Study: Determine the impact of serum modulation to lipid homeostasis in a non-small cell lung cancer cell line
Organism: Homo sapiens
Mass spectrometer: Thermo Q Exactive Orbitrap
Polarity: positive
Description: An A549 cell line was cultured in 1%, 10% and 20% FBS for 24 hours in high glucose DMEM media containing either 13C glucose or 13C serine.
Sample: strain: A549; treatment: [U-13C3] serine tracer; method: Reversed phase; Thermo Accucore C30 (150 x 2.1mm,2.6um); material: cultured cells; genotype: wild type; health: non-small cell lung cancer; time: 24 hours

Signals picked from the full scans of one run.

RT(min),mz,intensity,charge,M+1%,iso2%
19.16,796.522,8.4e5,1,59,17
19.16,549.487,8.4e5,1,40,-
19.16,634.540,8.0e5,1,40,-
19.16,313.273,6.2e5,1,24,-
19.16,678.544,4.2e5,-,-,-
19.16,784.559,3.0e5,-,-,-
19.16,804.588,2.5e5,1,50,-
19.16,1115.353,2.4e5,1,80,44
19.16,605.454,2.1e5,-,-,-
19.16,810.636,1.7e5,-,-,-
19.16,468.389,1.2e5,-,-,-
19.17,801.648,4.4e5,-,-,-
19.17,1114.354,2.1e5,-,-,-
19.17,670.561,2.0e5,-,-,-
19.17,310.143,1.2e5,-,-,-
19.17,369.428,1.0e5,-,-,-
19.17,496.275,1.0e5,-,-,-
19.17,294.315,9.7e4,-,-,-
19.18,311.257,4.0e5,-,-,-
19.18,639.495,1.6e5,-,-,-
19.18,990.657,1.4e5,-,-,-
19.18,614.178,1.3e5,-,-,-
19.18,340.292,1.2e5,-,-,-
19.18,803.656,1.2e5,-,-,-
19.19,575.502,3.6e5,1,37,-
19.19,524.540,1.7e5,-,-,-
19.19,679.546,1.6e5,-,-,-
19.19,563.540,1.5e5,-,-,-
19.19,940.679,1.3e5,-,-,-
19.19,341.099,1.3e5,-,-,-
19.19,606.457,1.1e5,-,-,-
19.20,665.511,3.9e5,1,40,-
19.20,781.584,2.6e5,-,-,-
19.20,631.470,1.5e5,-,-,-
19.20,334.185,1.0e5,-,-,-
19.20,804.488,9.1e4,-,-,-
19.20,615.495,5.5e5,1,41,-
19.20,730.575,4.2e5,1,63,-
19.20,785.623,2.7e5,-,-,-
19.20,643.529,1.5e5,-,-,-
19.20,820.222,1.3e5,-,-,-
19.21,886.629,1.9e5,-,-,-
19.21,691.527,1.5e5,-,-,-
19.21,912.645,1.3e5,-,-,-
19.22,686.571,5.3e5,1,47,-
19.22,535.502,1.1e5,-,-,-
19.23,1131.293,3.8e5,1,77,62
19.23,1130.294,3.0e5,-,-,-
19.23,818.224,2.5e5,3,108,-
19.23,819.225,1.8e5,-,-,-
19.23,785.563,1.2e5,-,-,-
19.24,820.574,1.4e5,-,-,-
19.24,326.129,1.3e5,-,-,-
19.24,439.414,1.2e5,-,-,-
19.24,481.157,1.1e5,-,-,-
19.25,849.656,1.7e5,-,-,-
19.25,793.702,1.7e5,-,-,-
19.25,819.570,1.6e5,-,-,-
19.25,223.096,1.2e5,-,-,-
19.25,461.446,1.2e5,-,-,-
19.25,1222.342,9.9e4,-,-,-
19.26,792.549,5.6e5,1,51,53
19.26,853.650,3.9e5,1,39,-
19.26,819.606,3.9e5,-,-,-
19.26,798.539,1.6e5,-,-,-
19.26,552.553,1.3e5,-,-,-
19.26,844.619,1.1e5,-,-,-
19.26,456.441,1.1e5,-,-,-
19.26,538.145,9.7e4,-,-,-
19.27,598.603,2.4e5,-,-,-
19.27,600.519,2.0e5,-,-,-
19.27,580.593,1.6e5,-,-,-
19.27,655.565,1.3e5,-,-,-
19.27,604.348,1.2e5,-,-,-
19.28,776.557,7.3e5,1,47,-
19.28,629.550,5.2e5,1,40,-
19.28,816.688,4.5e5,1,39,-
19.28,807.634,4.0e5,1,69,-
19.28,848.651,2.8e5,-,-,-
19.28,685.435,9.9e4,-,-,-
19.29,852.647,6.6e5,-,-,-
19.29,566.550,4.6e5,1,40,22
19.29,548.540,2.8e5,-,-,-
19.29,848.613,1.7e5,-,-,-
19.29,588.531,1.4e5,-,-,-
19.30,800.555,5.4e5,1,47,-
19.30,613.555,4.3e5,1,46,-
19.30,551.550,3.6e5,-,-,-
19.31,766.611,4.0e5,-,-,-
19.31,767.632,3.4e5,-,-,-
19.31,852.567,1.5e5,-,-,-
19.31,679.430,1.3e5,-,-,-
19.32,778.603,9.7e4,-,-,-
19.33,813.116,2.4e5,-,-,-
19.33,1296.361,1.4e5,-,-,-
19.33,887.632,1.3e5,-,-,-
19.33,1180.400,1.2e5,2,96,-
19.34,811.098,4.5e5,1,41,-
19.34,787.103,4.1e5,-,-,-
19.34,703.573,2.5e5,-,-,-
19.34,852.587,2.0e5,1,66,-
19.34,924.268,1.4e5,-,-,-
19.34,219.273,9.4e4,-,-,-
19.35,878.585,5.4e5,1,55,-
19.35,868.557,4.1e5,1,52,-
19.35,798.090,2.6e5,-,-,-
19.35,742.535,2.4e5,-,-,-
19.35,388.393,1.9e5,-,-,-
19.35,512.416,1.6e5,-,-,-
19.35,556.441,1.5e5,-,-,-
19.35,333.299,1.5e5,-,-,-
19.35,768.634,1.4e5,-,-,-
19.35,287.079,1.4e5,-,-,-
19.35,1094.868,1.3e5,-,-,-
19.35,319.284,1.2e5,-,-,-
19.35,763.415,1.1e5,-,-,-
19.36,799.605,7.6e5,2,121,-
19.36,636.555,5.0e5,1,44,-
19.36,579.534,2.9e5,-,-,-
19.36,781.619,2.0e5,-,-,-
19.36,895.575,1.9e5,-,-,-
19.36,572.524,1.8e5,-,-,-
19.36,728.602,1.7e5,1,72,-
19.36,1193.411,1.6e5,2,96,-
19.36,200.309,1.5e5,-,-,-
19.36,609.592,1.4e5,-,-,-
19.36,788.853,1.3e5,-,-,-
19.36,484.347,1.2e5,-,-,-
19.36,982.276,1.1e5,-,-,-
19.37,916.678,4.2e5,1,59,-
19.37,200.951,3.3e5,-,-,-
19.37,818.428,2.3e5,-,-,-
19.37,824.107,2.0e5,-,-,-
19.37,1204.904,1.7e5,2,117,-
19.37,1070.327,1.5e5,-,-,-
19.37,600.468,1.3e5,-,-,-
19.37,694.328,1.2e5,-,-,-
19.38,794.564,4.3e5,1,44,-
19.38,631.565,4.0e5,1,39,-
19.38,1071.327,1.9e5,-,-,-
19.38,684.577,1.6e5,-,-,-
19.38,788.335,1.2e5,-,-,-
19.39,848.629,1.6e5,-,-,-
19.39,801.111,1.5e5,-,-,-
19.39,512.379,9.2e4,-,-,-
19.40,784.621,4.7e5,-,-,-
19.40,828.638,3.0e5,-,-,-
19.40,799.630,1.9e5,-,-,-
19.40,828.575,1.7e5,-,-,-
19.40,1027.717,1.6e5,-,-,-
19.40,1173.393,1.4e5,-,-,-
19.40,743.540,1.3e5,-,-,-
19.40,805.357,1.2e5,-,-,-
19.40,788.382,1.2e5,-,-,-
19.40,443.340,1.2e5,-,-,-
19.40,687.575,3.6e5,-,-,-
19.40,984.667,1.3e5,-,-,-
19.40,1163.858,1.1e5,-,-,-
19.40,590.229,1.0e5,-,-,-
19.41,804.588,6.3e5,1,62,26
19.41,563.516,1.2e5,-,-,-
19.41,1100.274,1.1e5,-,-,-
19.41,888.444,1.1e5,-,-,-
19.41,763.415,1.0e5,-,-,-
19.42,784.528,2.8e5,1,49,57
19.42,1026.714,2.6e5,-,-,-
19.42,661.558,1.5e5,-,-,-
19.42,691.526,1.4e5,-,-,-
19.42,878.662,1.3e5,-,-,-
19.42,730.575,1.3e5,-,-,-
19.42,1368.380,1.3e5,-,-,-
19.42,350.326,1.3e5,-,-,-
19.42,815.212,1.1e5,-,-,-
19.42,756.633,1.1e5,-,-,-
19.43,686.571,8.0e5,-,-,-
19.43,712.587,3.4e5,1,55,-
19.43,551.631,9.4e4,-,-,-
19.44,822.600,7.4e5,1,58,67
19.45,790.532,6.0e5,1,61,51
19.45,785.624,1.8e5,-,-,-
19.45,614.177,1.0e5,-,-,-
19.46,776.557,5.3e5,-,-,-
19.46,808.664,1.8e5,-,-,-
19.46,828.578,1.5e5,-,-,-
19.46,893.776,1.3e5,-,-,-
19.46,852.248,1.2e5,-,-,-
19.47,960.287,1.8e5,-,-,-
19.47,851.251,1.3e5,-,-,-
19.47,496.275,1.3e5,-,-,-
19.47,357.067,1.1e5,-,-,-
19.47,849.618,1.0e5,-,-,-
19.48,806.568,1.4e5,-,-,-
19.48,329.211,1.1e5,-,-,-
19.48,341.304,1.0e5,-,-,-
19.49,977.314,4.1e5,-,-,-
19.49,738.540,1.9e5,-,-,-
19.50,798.539,1.6e5,-,-,-
19.50,906.672,9.5e4,-,-,-
19.51,641.512,1.7e5,-,-,-
19.51,1188.372,1.7e5,1,109,-
19.51,1036.262,1.2e5,-,-,-
19.51,983.277,9.9e4,-,-,-
19.52,842.653,6.0e5,1,30,-
19.52,860.614,1.7e5,1,71,-
19.52,484.348,1.3e5,-,-,-
19.52,848.614,1.2e5,-,-,-
19.52,250.038,9.7e4,-,-,-
19.52,318.191,9.4e4,-,-,-
19.53,837.683,3.3e5,1,53,57
19.53,572.524,3.1e5,1,38,-
19.53,577.480,1.5e5,-,-,-
19.53,700.572,1.3e5,-,-,-
19.53,537.489,1.2e5,-,-,-
19.53,419.315,1.1e5,-,-,-
19.53,520.436,1.0e5,-,-,-
19.54,807.635,4.0e5,1,44,-
19.54,818.567,1.6e5,-,-,-
19.54,708.512,1.3e5,-,-,-
19.54,563.504,1.2e5,-,-,-
19.54,663.575,9.9e4,-,-,-
19.55,598.541,6.2e5,1,39,-
19.55,603.496,2.6e5,1,37,-
19.55,849.656,1.5e5,-,-,-
19.55,738.735,1.3e5,-,-,-
19.57,1204.312,2.4e5,-,-,-
19.58,316.289,7.9e5,1,18,-
19.58,624.502,5.8e5,1,39,-
19.58,624.556,3.3e5,1,51,-
19.58,1205.313,3.2e5,1,84,70
19.58,800.644,2.3e5,-,-,-
19.58,631.603,1.7e5,-,-,-
19.58,586.545,1.6e5,-,-,-
19.58,1194.065,1.6e5,1,60,-
19.59,607.520,1.2e5,-,-,-
19.60,602.566,3.1e5,-,-,-
19.60,833.702,1.4e5,-,-,-
19.60,629.513,1.2e5,-,-,-
19.61,799.641,7.5e5,-,-,-
19.61,714.588,2.8e5,1,47,-
19.61,908.650,1.6e5,1,50,-
19.62,772.275,4.9e5,1,60,52
19.62,719.544,1.8e5,-,-,-
19.62,556.298,9.2e4,-,-,-
19.63,892.244,1.5e5,1,82,57
19.63,552.572,9.5e4,-,-,-
19.64,393.298,9.5e4,-,-,-
19.65,802.572,3.3e5,1,53,-
19.65,329.157,9.6e4,-,-,-
19.65,764.749,9.3e4,-,-,-
19.66,348.201,1.5e5,-,-,-
19.66,290.160,9.5e4,-,-,-
19.66,282.279,9.4e4,-,-,-
19.67,483.441,1.2e5,-,-,-
19.67,500.468,1.2e5,-,-,-
19.68,761.654,5.8e5,1,52,40
19.68,888.646,1.1e5,-,-,-
19.69,821.652,3.3e5,-,-,-
19.69,767.939,1.5e5,2,104,-
19.69,310.310,1.3e5,-,-,-
19.69,505.423,1.2e5,-,-,-
19.69,685.436,1.2e5,-,-,-
19.70,662.573,4.7e5,1,42,-
19.70,734.739,1.1e5,-,-,-
19.71,587.549,5.8e5,1,36,-
19.71,667.527,2.0e5,1,45,-
19.71,610.626,1.4e5,-,-,-
19.71,1282.874,1.0e5,-,-,-
19.72,688.588,2.5e5,1,45,-
19.72,1265.845,1.5e5,1,90,72
19.72,693.544,1.1e5,-,-,-
19.73,644.562,2.3e5,1,46,-
19.73,649.517,1.1e5,-,-,-
19.74,537.395,1.1e5,-,-,-
19.75,623.501,1.7e5,-,-,-
19.76,686.572,1.5e5,-,-,-
19.77,846.637,4.0e5,-,-,-
19.77,694.707,2.7e5,1,45,-
19.77,618.546,2.5e5,1,48,-
19.77,552.516,1.8e5,1,53,-
19.77,361.274,1.7e5,-,-,-
19.77,804.591,1.4e5,-,-,-
19.77,541.291,1.0e5,-,-,-
19.77,477.464,9.6e4,-,-,-
19.78,549.536,4.8e5,1,39,-
19.79,798.602,7.6e5,1,54,-
19.79,480.514,4.7e5,-,-,-
19.80,756.591,5.7e5,1,48,-
19.80,827.692,1.3e5,-,-,-
19.80,820.583,1.1e5,-,-,-
19.80,778.572,9.8e4,-,-,-
19.81,506.530,5.6e5,1,32,-
19.81,847.641,2.2e5,-,-,-
19.82,774.657,4.5e5,1,38,-
19.82,850.630,1.1e5,-,-,-
19.82,947.283,1.1e5,1,89,-
19.82,922.771,1.0e5,-,-,-
19.82,957.270,9.4e4,1,92,-
19.83,726.541,2.0e5,1,53,-
19.83,475.462,1.7e5,-,-,-
19.83,481.517,1.3e5,-,-,-
19.83,493.460,1.3e5,-,-,-
19.83,535.502,1.2e5,-,-,-
19.83,959.269,1.1e5,-,-,-
19.83,1262.392,1.0e5,-,-,-
19.84,825.683,3.3e5,-,-,-
19.84,1263.391,1.4e5,1,88,-
19.85,826.678,6.4e5,1,50,62
19.85,774.539,4.7e5,1,46,-
19.85,664.697,4.0e5,1,51,-
19.85,775.631,1.4e5,-,-,-
19.85,810.637,1.1e5,-,-,-
19.85,795.635,9.8e4,-,-,-
19.85,359.028,9.2e4,-,-,-
19.85,465.216,9.1e4,-,-,-
19.86,589.555,3.0e5,1,48,-
19.87,806.606,3.0e5,1,48,-
19.87,1280.332,2.5e5,-,-,-
19.87,647.670,1.6e5,-,-,-
19.87,519.489,1.3e5,-,-,-
19.87,808.666,1.3e5,-,-,-
19.87,391.284,1.1e5,-,-,-
19.87,894.686,1.0e5,-,-,-
19.87,591.565,9.3e4,-,-,-
19.88,742.619,2.0e5,-,-,-
19.88,775.637,1.7e5,-,-,-
19.88,659.552,1.1e5,-,-,-
19.89,676.533,5.3e5,1,43,-
19.90,368.321,4.6e5,1,22,-
19.90,620.566,4.6e5,1,39,-
19.90,1279.333,2.6e5,-,-,-
19.90,683.635,2.1e5,-,-,-
19.90,1255.080,1.8e5,1,92,-
19.91,332.321,3.9e5,1,22,-
19.91,607.470,3.8e5,1,42,-
19.91,654.597,3.2e5,-,-,-
19.91,1281.331,1.9e5,1,61,-
19.91,1278.332,1.8e5,-,-,-
19.91,1229.063,1.7e5,1,96,-
19.91,803.576,1.2e5,-,-,-
19.91,527.504,1.2e5,-,-,-
19.91,743.624,1.0e5,-,-,-
19.92,1186.018,3.8e5,1,84,36
19.92,640.588,2.2e5,1,59,-
19.92,569.513,1.3e5,-,-,-
19.92,604.349,9.9e4,-,-,-
19.93,633.486,7.4e5,1,41,-
19.93,698.593,2.5e5,-,-,-
19.93,1181.062,1.6e5,1,80,-
19.93,1160.001,1.5e5,1,89,-
19.93,827.690,9.5e4,-,-,-
19.94,603.535,6.4e5,1,44,-
19.94,1212.034,3.5e5,1,97,36
19.94,595.530,2.6e5,1,31,-
19.94,802.573,2.0e5,-,-,-
19.94,1238.050,1.3e5,1,108,-
19.95,756.635,6.7e5,1,56,15
19.95,706.575,5.4e5,1,45,23
19.95,1207.077,1.6e5,1,76,-
19.96,782.651,2.6e5,1,55,68
19.96,659.501,2.2e5,1,42,-
19.97,341.305,3.8e5,1,20,-
19.97,646.579,1.4e5,-,-,-
19.98,667.527,4.5e5,1,39,-
19.98,733.594,3.7e5,1,32,-
19.98,714.603,2.2e5,1,43,-
19.99,854.663,3.0e5,-,-,-
19.99,1244.145,1.6e5,1,64,-
19.99,666.603,1.2e5,-,-,-
19.99,591.620,1.8e5,-,-,-
19.99,311.258,1.3e5,-,-,-
19.99,740.618,1.3e5,-,-,-
19.99,967.262,1.2e5,1,93,-
20.00,801.684,5.7e5,1,54,52
20.00,626.635,5.4e5,-,-,-
20.00,800.672,5.0e5,-,-,-
20.00,846.292,2.9e5,-,-,-
20.00,847.290,2.7e5,1,64,37
20.00,608.625,2.5e5,-,-,-
20.00,826.684,1.5e5,-,-,-
20.00,966.261,9.1e4,-,-,-
20.01,771.608,2.6e5,-,-,-
20.01,880.677,1.2e5,1,67,-
20.01,1218.364,9.5e4,1,98,-
20.02,917.682,1.3e5,-,-,-
20.02,510.479,1.2e5,-,-,-
20.02,846.728,9.8e4,-,-,-
20.02,557.408,9.5e4,-,-,-
20.03,837.171,2.5e5,-,-,-
20.03,792.672,2.3e5,1,45,71
20.03,825.174,1.8e5,-,-,-
20.03,895.633,1.7e5,-,-,-
20.03,778.228,1.1e5,-,-,-
20.03,921.643,1.0e5,-,-,-
20.04,796.621,7.9e5,1,52,-
20.04,770.604,6.0e5,-,-,-
20.04,832.663,4.1e5,1,76,87
20.04,620.597,2.6e5,-,-,-
20.04,893.626,2.5e5,-,-,-
20.04,903.654,2.1e5,1,66,66
20.04,855.666,1.9e5,-,-,-
